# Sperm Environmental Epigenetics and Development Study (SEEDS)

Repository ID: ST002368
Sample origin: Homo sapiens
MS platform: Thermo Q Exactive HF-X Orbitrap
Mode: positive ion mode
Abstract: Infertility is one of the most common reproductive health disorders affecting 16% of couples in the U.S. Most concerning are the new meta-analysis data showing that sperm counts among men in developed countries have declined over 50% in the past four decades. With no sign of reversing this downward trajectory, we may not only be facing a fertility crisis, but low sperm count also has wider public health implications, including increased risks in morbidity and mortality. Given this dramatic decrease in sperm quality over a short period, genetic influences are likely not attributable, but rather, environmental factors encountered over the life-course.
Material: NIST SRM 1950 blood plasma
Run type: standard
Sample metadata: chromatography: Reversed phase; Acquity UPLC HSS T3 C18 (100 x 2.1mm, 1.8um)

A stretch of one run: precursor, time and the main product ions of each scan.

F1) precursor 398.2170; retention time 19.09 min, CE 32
57.0701:35 147.1170:42 184.0731:36 256.0038:28 352.6756:32 353.6762:100 354.1815:37

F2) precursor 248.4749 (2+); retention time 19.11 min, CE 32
85.0644:10 96.9384:15 99.0443:16 99.0801:8 114.9491:10 115.0762:13 116.9844:10 128.9643:8 130.9996:9 146.9739:42 147.9920:25 152.9867:16 159.0652:55 172.9759:8 175.9872:11 186.0061:20 188.0230:66 189.0071:27 208.8798:11 209.8835:11 216.0214:13 217.0122:12 220.0430:12 220.4446:56 227.4517:100 227.9517:34 229.4513:27 229.9511:12 233.1534:18 234.0288:30 234.4621:16 235.0211:14 235.3245:9 236.4576:43 241.8631:9 289.9188:22

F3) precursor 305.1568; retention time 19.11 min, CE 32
51.9403:10 67.9350:19 68.9428:3 83.9293:2 84.9378:5 102.9479:4 144.9583:2 183.8557:3 184.8603:4 185.8712:3 200.8575:2 201.8654:20 202.8733:50 203.8795:15 204.8813:2 215.8813:2 216.8906:9 217.8571:5 218.8681:62 219.8743:20 220.8837:80 221.8853:6 230.8673:6 232.8832:4 234.8996:13 236.8800:3 242.9049:12 248.8764:2 258.8422:1 272.9477:4 276.8486:4 277.8509:3 290.9620:21 291.9628:2 294.9570:2 305.1577:100

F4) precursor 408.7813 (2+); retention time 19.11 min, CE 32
57.0703:8 71.0855:6 80.8010:7 86.0963:26 93.2147:6 104.1077:6 125.0012:10 146.8316:6 184.0738:100 233.4430:7 279.1367:9 280.1408:9 294.1540:8 302.7767:8 327.2156:8 352.6778:24 353.1794:23 353.6790:9 399.2811:16 399.7807:30 400.2771:11 478.3272:18

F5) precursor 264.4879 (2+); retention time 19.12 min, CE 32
57.9352:4 74.9378:5 96.9379:11 106.9594:3 114.9492:5 128.9635:8 135.9706:4 136.9545:3 144.9598:3 146.9747:20 203.8810:4 206.8691:4 208.8842:4 209.8774:6 210.8829:4 211.4396:4 218.4454:7 218.8686:3 219.8753:3 220.4438:22 220.9445:6 225.4554:3 226.9575:4 227.4516:100 227.9516:33 229.4486:10 229.9510:4 234.4592:45 234.9591:13 236.4570:46 236.9560:14 241.8596:6 243.4642:19 243.9651:4 271.9111:6 289.9189:15

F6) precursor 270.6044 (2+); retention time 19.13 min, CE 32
106.9439:12 108.9416:22 108.9596:21 109.9606:26 110.9569:55 122.9558:12 140.9845:19 182.8853:23 198.8801:47 199.8881:41 200.8959:100 201.8962:39 202.8896:15 205.0517:12 213.9070:18 214.9134:84 216.8907:78 217.8923:35 218.8888:68 222.9534:15 223.9540:32 224.9519:59 228.9388:46 229.8786:15 229.9384:14 238.9651:18 240.9653:13 241.9635:24 242.9604:47 256.9762:12 273.9002:13 279.9642:19 293.9763:14 300.9491:12 318.9624:12 321.0005:19

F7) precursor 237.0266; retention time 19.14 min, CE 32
60.9381:4 71.0492:23 73.0469:12 76.9334:10 77.9407:4 85.0638:5 90.9474:4 90.9763:5 93.9360:10 94.9438:9 106.9436:51 107.0511:6 108.9593:100 116.9841:4 118.9428:5 120.9602:10 122.9752:12 126.9696:11 132.9785:6 136.9532:4 146.9950:4 148.9721:13 150.9904:11 158.9929:6 160.9731:8 161.0094:8 177.0045:8 189.0053:7 190.9849:6 191.0196:18 204.9997:8 207.0674:10 209.0330:13 222.9531:15 223.0129:5 223.0636:61

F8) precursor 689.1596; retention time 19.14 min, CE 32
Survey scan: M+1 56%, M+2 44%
187.9618:3 361.0288:4 413.8422:3 689.1561:100

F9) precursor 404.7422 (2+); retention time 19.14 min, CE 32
57.0704:45 67.9762:29 69.3051:27 79.5298:30 80.6969:30 86.0964:40 91.0541:31 150.6147:37 228.9413:38 239.8930:38 270.1059:40 294.3152:49 319.1962:39 359.1642:57 360.1711:61 389.9242:34 410.8009:36 461.5732:30 495.1576:85 496.1623:100 497.1662:55 498.1531:56

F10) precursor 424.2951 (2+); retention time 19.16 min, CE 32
79.0544:2 81.0703:3 86.0964:15 93.0705:3 95.0864:3 102.0916:2 104.1076:4 121.1019:3 125.0003:6 184.0735:100 185.0780:4 203.8836:2 236.2382:6 256.0062:4 258.0039:3 259.0027:7 272.1293:3 279.1367:23 279.6368:6 280.1436:19 280.6481:4 286.1460:8 287.1525:2 293.1540:3 398.7754:20 399.2782:29 399.7767:38 400.2773:2 408.2853:4 408.7806:8 415.2924:3 415.7900:4 478.3283:2 506.3567:3 580.3409:4 614.4891:3

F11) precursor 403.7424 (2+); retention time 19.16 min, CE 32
57.2468:24 91.0541:23 109.1010:19 120.5172:20 129.0190:27 218.8677:40 269.0975:23 284.2669:29 297.6169:23 339.2022:28 342.8922:33 357.2088:45 358.1672:58 359.1695:97 360.8967:33 494.1628:41 495.1619:100 496.1604:30

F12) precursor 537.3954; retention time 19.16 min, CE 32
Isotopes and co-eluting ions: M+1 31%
59.7066:3 75.6902:1 79.1746:1 80.8070:1 84.2482:1 124.7780:1 302.7899:1 402.1069:1 537.3954:100

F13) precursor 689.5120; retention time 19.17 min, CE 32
184.0734:2 348.9316:2 409.2745:2 689.5111:100

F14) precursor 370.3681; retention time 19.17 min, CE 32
67.9355:4 84.9380:4 184.8637:4 201.8660:4 202.8735:41 203.8809:6 216.8902:4 218.8674:29 219.8766:4 220.8842:29 234.8954:4 286.9317:9 292.9229:10 304.9417:54 310.9305:33 311.2942:100 312.8761:3 318.9528:3 322.9515:69 324.9473:11 326.3883:4 328.9414:13 333.3879:6 334.8935:4 335.3889:16 335.8908:6 336.9675:7 340.4040:4 340.9653:5 341.8927:4 342.3978:14 342.8894:12 349.4098:5 349.9094:5 360.8953:4 370.3638:60

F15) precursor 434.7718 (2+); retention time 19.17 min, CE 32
86.0965:52 95.0850:8 95.2581:7 98.5007:7 125.0000:18 163.0155:21 184.0737:63 189.0076:8 190.0049:7 237.0798:19 302.7858:16 361.1820:19 362.1808:11 363.1738:9 364.1801:20 447.2926:15 506.3603:100 507.3581:30 524.2567:7 528.3362:8

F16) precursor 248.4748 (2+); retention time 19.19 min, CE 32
96.9377:22 99.0442:18 105.0333:9 107.4391:9 115.0754:16 116.9842:10 128.9648:16 146.9740:41 147.9915:27 159.0654:62 170.9969:9 186.0069:19 188.0213:57 189.0080:24 203.0267:9 206.0358:10 216.0198:13 217.0112:9 218.4489:11 219.8760:11 220.0444:14 220.4428:48 220.9468:15 227.4516:100 227.9525:40 229.4512:27 233.1579:18 234.0286:36 234.4595:13 235.0158:15 236.4558:40 236.9604:12 241.8605:11 289.9203:34 302.7797:14 497.3054:10

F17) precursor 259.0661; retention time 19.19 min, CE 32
51.9403:4 58.0649:2 67.9351:7 83.9301:3 84.9380:2 98.8672:2 140.9850:2 144.9575:2 157.0162:2 167.0182:11 170.1182:3 181.0513:2 183.0144:4 185.0290:30 185.0619:3 193.8647:2 197.0291:13 199.0615:2 201.0252:7 201.8667:8 202.8768:4 203.8804:5 212.9746:4 213.0275:4 215.0402:92 218.8679:22 219.8760:18 220.8827:5 227.0485:7 228.9413:5 229.9393:3 231.0407:5 232.8857:2 245.0506:100 245.1088:3

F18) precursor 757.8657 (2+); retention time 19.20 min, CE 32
124.9998:5 146.9822:3 184.0734:100 291.8047:1 303.8061:1 307.8040:1 375.8340:1 405.8738:2 435.9207:2 437.9138:1 439.9162:5 453.9247:2 538.8772:1 568.8739:1 582.8710:2 584.9094:2 594.8984:3 596.8967:5 597.9006:2 598.8910:15 599.8885:5 600.9012:1 612.9012:6 698.5143:2 743.8607:2 753.8773:1 755.8697:2 757.8716:9 771.8737:2 916.8433:4 917.8306:2

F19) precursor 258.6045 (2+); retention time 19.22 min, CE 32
51.9405:2 58.0657:2 67.9352:7 90.0328:2 100.1124:3 102.9493:4 109.9400:2 131.0011:3 144.9585:4 145.9686:2 153.0235:3 157.0166:3 167.0178:4 170.1164:4 185.0292:14 197.0296:14 199.0622:2 201.0234:4 201.8629:3 202.8887:2 203.8811:5 212.9741:4 213.0258:4 215.0402:82 216.8894:2 217.8831:6 218.8679:22 219.8788:8 220.8839:6 227.0473:8 228.9402:5 229.9422:3 231.0363:4 237.4744:2 245.0510:100 294.9800:2

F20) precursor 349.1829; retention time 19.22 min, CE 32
82.9446:1 139.0162:2 143.9514:1 200.8792:6 216.8732:5 218.8905:7 241.2690:1 272.9816:6 284.9350:1 302.9459:8 320.9604:10 349.1830:100

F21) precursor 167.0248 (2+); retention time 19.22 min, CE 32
57.9354:2 58.9431:8 59.9411:1 73.5266:1 74.9376:19 75.9356:4 75.9458:8 76.9538:3 77.9514:2 86.9382:2 88.9533:56 90.9328:1 91.9404:35 91.9672:7 92.9484:8 93.9571:2 102.9327:3 104.9482:99 105.9561:3 106.9639:100 106.9881:1 116.4936:1 116.9600:23 118.9641:3 119.9351:2 120.9431:16 120.9798:3 122.9596:3 132.9430:14 134.9586:27 135.9571:3 138.9537:2 150.9565:1 152.9697:10 153.9674:1

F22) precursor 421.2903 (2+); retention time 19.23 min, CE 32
60.0809:2 67.0545:1 69.0703:2 79.0544:2 81.0697:2 82.0652:2 83.0856:2 86.0965:16 93.0696:2 95.0854:2 102.0917:1 104.1073:2 125.0009:5 153.0210:2 167.0364:2 181.0536:3 184.0415:2 184.0734:100 185.0777:3 195.0683:3 236.2373:25 237.2403:4 237.9938:2 256.0026:7 257.0062:2 258.0031:2 259.0034:6 264.2694:4 272.9890:2 274.0005:2 335.1658:2 411.7872:23 412.2896:10 412.7834:28 506.3723:1 640.5021:3

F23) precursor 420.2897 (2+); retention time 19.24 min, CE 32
67.0541:3 69.0696:3 79.0539:3 81.0703:3 83.0852:3 86.0967:12 93.0697:3 95.0855:2 97.1019:2 104.1065:5 107.0852:2 109.1003:2 121.1004:2 125.0004:2 184.0736:35 196.9289:3 214.9408:2 236.2379:24 237.2389:4 237.9913:4 255.0074:11 256.0032:35 264.2687:5 302.7837:2 335.1608:2 395.3087:2 402.2715:2 404.3137:4 404.8176:2 410.7868:23 411.2849:100 411.7862:34 420.2884:21 584.5683:2 636.4733:2 638.4909:2

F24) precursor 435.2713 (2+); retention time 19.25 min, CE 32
80.4252:5 86.0966:52 124.9999:12 126.5556:6 134.6189:6 140.9848:6 163.0164:15 174.9905:8 184.0735:66 189.0084:9 190.0038:9 208.8837:7 225.0431:7 321.8144:6 360.1595:7 363.1805:9 364.1749:30 425.7920:11 447.2883:14 506.3617:100 507.3674:22

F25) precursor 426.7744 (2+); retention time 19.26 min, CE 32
71.0856:13 85.1013:8 86.0965:33 104.1073:14 125.0002:11 131.0007:4 140.9848:5 143.0006:3 151.0058:3 153.0225:3 155.9613:3 157.0164:5 165.0219:4 167.0028:3 169.0163:3 171.0298:3 183.0326:3 184.0737:100 185.0117:5 185.0756:3 189.0062:3 191.0371:4 203.0231:3 205.0528:3 211.0269:4 223.0269:3 225.0420:3 229.0379:4 302.7999:3 359.1669:10 360.1703:9 361.1687:6 362.1640:10 426.7683:3 492.3813:75 493.3850:19

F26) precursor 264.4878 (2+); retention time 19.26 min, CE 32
57.9353:4 74.9380:5 96.9380:11 106.9595:3 114.9486:4 128.9642:9 135.9704:4 144.9589:4 146.9748:18 201.8670:4 203.8814:5 206.8692:3 208.8846:4 209.8799:4 210.8829:4 218.4464:9 218.8700:3 218.9529:3 220.4437:24 220.9440:7 226.9563:5 227.4515:100 227.9520:34 229.4492:12 229.9516:5 234.4599:48 234.9599:18 235.9624:4 236.4572:40 236.9561:15 241.8588:7 243.4646:20 243.9660:4 271.9101:4 289.9201:13 290.9211:4

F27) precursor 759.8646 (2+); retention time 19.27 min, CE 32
125.0000:5 146.9816:14 184.0733:100 185.0764:5 405.8721:1 435.9222:1 439.9160:4 453.9190:1 584.9075:1 596.8943:2 598.8916:11 599.8887:4 612.8828:1 613.5528:3 635.5378:14 636.5482:2 757.8659:2 920.8210:1

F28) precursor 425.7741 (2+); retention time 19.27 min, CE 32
71.0733:4 71.0860:18 72.9372:4 85.1014:12 86.0963:36 96.9216:4 102.9484:4 104.1067:19 124.9993:10 156.5173:9 178.9789:4 184.0731:39 207.0639:3 208.5976:4 256.0048:5 262.6129:5 281.1359:6 282.1580:4 282.6581:9 302.7855:4 312.0257:8 327.2149:8 332.6691:3 345.2052:6 357.1485:8 358.1700:49 359.0687:5 359.1665:90 360.1730:15 365.1898:25 366.1880:4 400.2784:7 492.3816:100 493.3817:20 506.3470:5 542.2267:13

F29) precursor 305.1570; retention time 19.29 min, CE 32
51.9403:11 67.9350:22 68.9427:3 83.9295:2 84.9379:6 102.9482:4 144.9585:2 183.8560:3 184.8625:4 185.8708:3 200.8556:4 201.8654:26 202.8735:56 203.8794:19 204.8815:2 216.8902:10 217.8576:6 218.8682:63 219.8751:23 220.8839:85 221.8847:9 230.8668:7 232.8820:5 234.8994:13 236.8779:2 242.9055:12 243.9060:2 248.8772:2 258.8440:2 272.9496:4 276.8496:4 276.9503:2 277.8527:3 290.9622:26 291.9620:3 305.1578:100

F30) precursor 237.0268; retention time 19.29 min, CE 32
60.9381:4 71.0493:21 73.0460:8 76.9331:10 77.9404:4 85.0641:5 93.9359:9 94.9425:8 106.9437:43 108.9594:100 116.9834:7 118.9427:4 120.9596:10 122.9751:13 126.9696:10 132.9784:5 134.9573:5 144.9778:5 146.9937:4 148.9723:11 150.9899:13 158.9939:5 160.9737:7 161.0090:7 177.0040:7 178.9840:4 189.0062:8 190.9841:5 191.0189:17 205.0026:10 207.0155:5 207.0663:8 209.0341:15 222.9541:17 223.0193:4 223.0638:39
